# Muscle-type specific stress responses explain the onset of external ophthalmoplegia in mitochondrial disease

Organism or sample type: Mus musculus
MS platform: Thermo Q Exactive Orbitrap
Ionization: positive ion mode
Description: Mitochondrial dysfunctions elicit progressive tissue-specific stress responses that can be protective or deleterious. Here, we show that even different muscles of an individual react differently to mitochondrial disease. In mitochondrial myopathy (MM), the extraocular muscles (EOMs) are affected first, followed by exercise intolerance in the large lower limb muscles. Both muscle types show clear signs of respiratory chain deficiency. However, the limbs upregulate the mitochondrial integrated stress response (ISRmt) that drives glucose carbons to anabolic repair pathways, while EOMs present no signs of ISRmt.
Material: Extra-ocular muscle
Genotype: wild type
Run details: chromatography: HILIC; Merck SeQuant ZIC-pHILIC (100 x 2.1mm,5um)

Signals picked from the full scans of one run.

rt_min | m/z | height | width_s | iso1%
6.15 | 88.039 | 6.2e5 | 9 | -
6.15 | 166.096 | 5.8e5 | 16 | -
6.15 | 172.133 | 3.7e5 | 13 | -
6.15 | 275.171 | 3.4e5 | 12 | -
6.15 | 172.116 | 3.1e5 | 47 | -
6.15 | 245.077 | 2.9e5 | 16 | -
6.15 | 146.027 | 2.8e5 | 12 | -
6.15 | 206.102 | 2.5e5 | 16 | -
6.15 | 410.155 | 2.2e5 | 15 | -
6.15 | 282.143 | 2.2e5 | 35 | -
6.15 | 208.116 | 1.2e5 | 9 | -
6.15 | 300.157 | 1.2e5 | 6 | -
6.15 | 120.090 | 1.1e5 | 34 | -
6.15 | 281.148 | 1.0e5 | 19 | -
6.15 | 256.175 | 9.5e4 | 16 | -
6.17 | 101.060 | 2.1e6 | 8 | -
6.17 | 89.060 | 4.0e5 | 24 | -
6.17 | 139.098 | 3.9e5 | 7 | -
6.17 | 113.034 | 2.3e5 | 19 | -
6.17 | 166.109 | 1.8e5 | 12 | -
6.17 | 126.066 | 1.6e5 | 16 | -
6.17 | 161.100 | 1.0e5 | 14 | -
6.18 | 330.059 | 1.4e6 | 14 | -
6.18 | 166.067 | 1.8e5 | 14 | -
6.18 | 271.140 | 1.7e5 | 15 | -
6.18 | 283.129 | 1.6e5 | 20 | -
6.18 | 80.049 | 1.5e5 | 21 | -
6.18 | 295.124 | 1.2e5 | 15 | -
6.18 | 84.052 | 1.0e5 | 19 | -
6.20 | 71.049 | 1.8e6 | 14 | -
6.20 | 367.080 | 1.6e5 | 24 | -
6.20 | 381.071 | 1.1e5 | 21 | -
6.22 | 269.124 | 3.4e5 | 15 | -
6.22 | 222.112 | 2.3e5 | 75 | -
6.22 | 402.192 | 1.6e5 | 17 | -
6.22 | 102.063 | 1.3e5 | 27 | -
6.24 | 138.084 | 1.5e6 | 28 | 17
6.24 | 160.097 | 1.3e6 | 28 | -
6.24 | 362.086 | 8.4e5 | 16 | 14
6.24 | 166.073 | 4.0e5 | 18 | -
